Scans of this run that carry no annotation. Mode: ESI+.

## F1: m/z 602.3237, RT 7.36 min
315.098:999
259.035:584
545.250:569
499.243:545
179.066:478
117.089:473
527.243:400
599.415:314
471.167:294
315.061:265

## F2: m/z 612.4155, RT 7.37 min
612.414:999
609.930:72
610.404:64
609.402:59
133.088:51
610.335:51
157.105:47
604.576:44
99.078:40
158.965:39

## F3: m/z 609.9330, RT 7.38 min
607.416:999
607.939:783
609.938:770
244.171:729
608.428:661
157.122:621
606.440:607
200.948:594
364.891:472
270.987:459

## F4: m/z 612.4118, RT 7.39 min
612.414:999
609.934:53
117.090:39
175.134:27
157.103:21
337.106:20
609.415:19
589.370:19
601.982:16
610.365:16

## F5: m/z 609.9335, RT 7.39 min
607.443:999
607.419:824
215.146:736
448.303:719
128.954:684
234.176:666
133.073:649
597.107:631
323.266:596
607.342:596

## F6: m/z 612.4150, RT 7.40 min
612.415:999
609.403:50
610.423:34
117.092:31
371.240:31
337.107:28
609.928:28
610.087:28
215.144:25
175.132:23

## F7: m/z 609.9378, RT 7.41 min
607.424:999
215.143:674
337.088:628
117.091:550
328.763:539
244.164:494
315.183:483
505.337:438
87.047:427
606.471:382

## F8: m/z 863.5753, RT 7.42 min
863.565:999
226.949:204
357.212:88
817.562:86
861.412:82
818.566:80
860.620:75
860.228:67
164.932:63
216.921:63

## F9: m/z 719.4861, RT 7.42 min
719.495:999
242.922:132
467.375:69
158.968:67
185.128:67
189.002:67
657.384:67
717.507:65
716.532:63
162.943:61

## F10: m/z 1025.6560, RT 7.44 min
1025.668:999
979.666:185
1021.756:97
1023.702:75
727.994:71
1022.707:68
333.015:62
502.968:60
200.957:57
992.455:57

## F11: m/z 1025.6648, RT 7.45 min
1025.662:999
979.667:119
1021.733:86
980.678:76
1022.718:54
918.899:43
254.898:39
922.601:39
489.354:37
886.809:36

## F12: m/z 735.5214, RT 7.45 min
735.520:999
732.566:149
733.489:149
89.059:138
293.102:86
337.103:83
399.778:83
335.220:78
467.376:73
650.330:73

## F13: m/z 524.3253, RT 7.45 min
524.324:999
87.045:80
477.024:80
522.349:70
183.087:68
440.788:62
501.321:62
119.076:60
508.405:56
204.919:54

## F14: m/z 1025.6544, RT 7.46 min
1025.660:999
1021.725:67
979.634:38
979.665:36
982.713:31
242.934:29
567.382:29
947.440:28
568.856:27
227.138:26

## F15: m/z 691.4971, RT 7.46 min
691.495:999
689.477:256
688.495:103
226.948:99
420.867:85
209.152:77
687.491:75
456.277:70
653.882:70
158.965:61

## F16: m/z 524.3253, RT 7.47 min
524.325:999
87.041:132
481.376:100
521.377:88
522.553:85
204.926:80
120.991:78
522.352:78
81.032:76
193.133:76

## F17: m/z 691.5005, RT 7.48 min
689.455:999
226.949:559
558.845:559
200.952:476
216.919:440
362.920:404
676.494:393
235.093:369
628.782:369
688.513:369

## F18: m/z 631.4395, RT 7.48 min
631.442:999
629.459:419
362.921:186
612.469:107
297.223:105
251.166:102
615.523:97
505.293:94
288.926:73
165.131:71

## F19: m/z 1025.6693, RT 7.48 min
1025.657:999
979.670:128
226.954:91
410.851:72
158.963:71
567.360:66
813.190:60
87.044:59
1023.585:57
1004.606:55

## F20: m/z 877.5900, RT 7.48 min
877.581:999
226.954:130
873.565:120
873.870:99
254.893:96
158.964:93
578.810:85
299.158:83
537.291:80
215.121:75

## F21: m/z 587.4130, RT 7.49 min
587.414:999
585.393:108
584.464:67
337.120:61
191.112:49
249.161:37
365.136:37
204.107:35
583.894:35
175.131:32

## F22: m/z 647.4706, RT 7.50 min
647.469:999
337.104:561
198.153:58
645.452:55
365.136:46
90.974:43
353.320:43
631.450:43
338.108:42
483.780:42

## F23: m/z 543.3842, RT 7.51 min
543.384:999
541.407:202
541.369:100
114.068:60
324.377:55
337.100:51
153.090:49
455.301:49
540.372:49
541.601:49

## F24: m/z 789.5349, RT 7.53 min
789.539:999
337.107:126
787.520:108
475.315:61
786.534:61
531.334:53
264.889:50
479.344:50
785.549:50
786.844:50

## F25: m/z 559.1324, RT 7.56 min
559.137:999
519.309:461
515.315:192
556.435:168
557.384:159
90.974:154
168.010:154
115.073:144
301.216:144
520.312:144

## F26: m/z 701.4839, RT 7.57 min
701.485:999
226.952:70
699.463:62
699.414:48
158.964:35
430.911:35
698.496:32
419.226:31
496.850:30
659.342:28

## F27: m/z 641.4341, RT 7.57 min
641.435:999
639.438:71
117.092:54
305.158:47
579.653:47
638.953:47
639.371:46
639.320:45
487.321:43
612.425:39

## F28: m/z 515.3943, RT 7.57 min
515.391:999
513.356:129
226.949:125
123.045:59
171.102:59
99.079:55
264.929:55
513.313:55
332.910:53
500.289:53

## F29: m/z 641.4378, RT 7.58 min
641.438:999
639.450:80
117.090:42
638.951:39
233.168:25
173.089:23
81.029:21
639.386:19
532.407:18
189.103:17

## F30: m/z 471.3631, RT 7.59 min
471.365:999
457.318:50
453.341:48
200.951:45
454.332:43
107.070:37
455.352:37
163.154:36
174.144:33
203.182:33

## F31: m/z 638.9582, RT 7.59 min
117.090:999
158.964:884
226.951:835
175.126:769
630.943:769
634.713:671
635.483:671
186.917:655
164.932:622
215.152:590

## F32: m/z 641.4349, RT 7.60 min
641.437:999
639.423:35
233.169:30
638.413:28
302.208:24
638.967:23
389.258:19
117.090:17
630.925:15
133.084:13

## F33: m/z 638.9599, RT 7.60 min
244.166:999
215.149:950
186.124:925
273.189:863
630.459:839
313.199:777
637.418:629
302.206:617
233.173:604
282.233:543

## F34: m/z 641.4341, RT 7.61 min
641.435:999
639.440:38
175.136:34
638.966:26
117.091:24
638.912:15
638.415:14
291.214:14
302.206:11
591.363:11

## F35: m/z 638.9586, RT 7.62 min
637.448:999
186.124:899
332.234:614
117.087:599
215.144:599
630.442:599
90.976:571
99.082:557
355.234:542
389.257:542

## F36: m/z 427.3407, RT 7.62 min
427.340:999
369.278:117
425.340:117
187.149:107
165.160:97
203.173:88
327.283:84
101.061:81
125.136:81
186.002:75

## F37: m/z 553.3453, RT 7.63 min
553.350:999
551.387:197
87.044:126
550.620:115
229.144:66
551.329:61
551.214:50
551.627:46
503.351:43
277.169:42

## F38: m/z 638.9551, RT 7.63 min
637.441:999
638.959:880
338.111:863
273.189:813
233.167:694
630.944:643
331.227:626
389.260:626
574.901:626
176.139:609

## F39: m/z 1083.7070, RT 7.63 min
1083.704:999
1037.708:73
1080.740:70
357.191:69
1079.681:68
1038.681:57
258.147:48
615.422:46
529.859:41
630.859:39

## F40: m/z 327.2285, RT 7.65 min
327.227:999
325.197:322
325.269:225
162.093:107
282.887:94
126.050:85
158.964:85
260.915:78
283.173:75
325.166:62

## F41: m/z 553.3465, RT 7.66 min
553.345:999
87.043:190
551.315:165
551.388:131
550.624:127
360.273:91
551.638:80
179.146:66
268.301:66
530.307:66

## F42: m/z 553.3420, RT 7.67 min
553.346:999
551.314:189
550.613:169
551.349:135
550.642:118
87.045:103
551.117:80
99.116:75
551.231:57
217.105:55

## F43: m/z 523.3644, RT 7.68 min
521.337:999
479.358:325
133.026:299
232.133:273
313.277:265
419.290:256
486.377:239
144.077:205
320.872:205
186.904:196

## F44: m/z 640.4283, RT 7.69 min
640.427:999
157.103:268
637.400:261
93.070:189
305.158:179
638.394:165
637.511:139
625.443:129
325.192:122
577.125:119

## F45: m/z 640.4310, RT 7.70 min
640.428:999
638.453:195
637.454:166
226.950:143
175.131:140
638.390:140
469.343:137
637.394:133
638.921:127
529.329:120

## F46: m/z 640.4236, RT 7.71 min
640.424:999
99.081:178
215.145:173
254.901:167
325.206:156
561.365:139
637.484:125
638.413:122
273.185:119
611.228:119

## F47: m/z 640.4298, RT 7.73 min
640.426:999
638.433:144
637.433:113
325.198:99
637.951:97
637.904:93
186.909:87
337.084:87
434.833:83
620.490:81

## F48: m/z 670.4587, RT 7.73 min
670.458:999
668.443:166
667.462:111
338.096:82
233.169:80
372.755:80
264.918:78
186.128:72
184.889:71
365.123:67

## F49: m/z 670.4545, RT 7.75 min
670.459:999
117.092:133
215.141:71
658.768:66
667.979:63
668.463:60
171.111:55
226.944:55
331.224:47
667.394:47

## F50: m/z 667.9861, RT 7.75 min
200.949:999
117.089:712
665.454:630
226.947:588
551.411:520
633.442:438
404.952:424
157.119:411
385.248:411
175.133:383

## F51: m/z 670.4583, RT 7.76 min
670.456:999
668.480:66
667.987:64
667.950:34
667.464:31
667.389:28
226.960:25
668.411:25
667.525:24
659.504:22

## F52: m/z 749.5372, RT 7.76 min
749.539:999
747.499:160
747.418:118
295.082:85
463.306:83
745.499:77
716.960:73
746.549:73
746.506:69
385.229:67

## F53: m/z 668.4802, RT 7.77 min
175.138:999
665.489:732
430.909:718
128.952:647
200.109:619
447.321:535
557.710:535
215.145:507
253.171:507
624.854:479

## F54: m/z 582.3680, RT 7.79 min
582.368:999
87.045:101
579.875:68
580.369:60
406.209:51
579.911:48
226.954:47
207.102:45
161.096:40
579.439:37

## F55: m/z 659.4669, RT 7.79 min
117.090:999
81.030:749
186.124:687
657.463:522
233.178:380
545.376:312
175.130:301
603.404:301
273.696:272
320.864:244

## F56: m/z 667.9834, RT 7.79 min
667.976:999
117.093:453
233.172:448
659.456:295
184.884:279
665.487:273
186.119:268
429.280:262
557.366:257
157.114:251

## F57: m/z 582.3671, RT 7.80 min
582.367:999
87.044:59
559.360:54
579.892:50
559.874:45
229.146:43
158.962:41
200.124:37
579.431:32
145.086:32

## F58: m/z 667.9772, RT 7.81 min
117.090:999
175.133:494
667.972:459
186.120:366
661.005:308
299.726:279
177.111:273
666.451:250
284.907:226
371.237:215

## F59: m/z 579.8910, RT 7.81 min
87.045:999
559.359:410
341.197:243
300.291:185
186.911:179
258.162:173
131.084:167
473.281:167
577.414:167
287.188:162

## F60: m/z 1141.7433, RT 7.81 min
1141.742:999
1138.784:160
226.951:158
87.046:125
1095.731:117
1096.736:90
1139.801:82
796.812:79
449.355:77
336.935:70

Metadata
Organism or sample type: Homo sapiens
Mass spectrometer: maXis
Preparation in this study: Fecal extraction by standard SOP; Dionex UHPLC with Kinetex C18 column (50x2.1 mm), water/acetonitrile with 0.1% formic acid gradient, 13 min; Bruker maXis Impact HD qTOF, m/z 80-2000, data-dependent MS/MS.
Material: feces
Project: Danone fermentation study
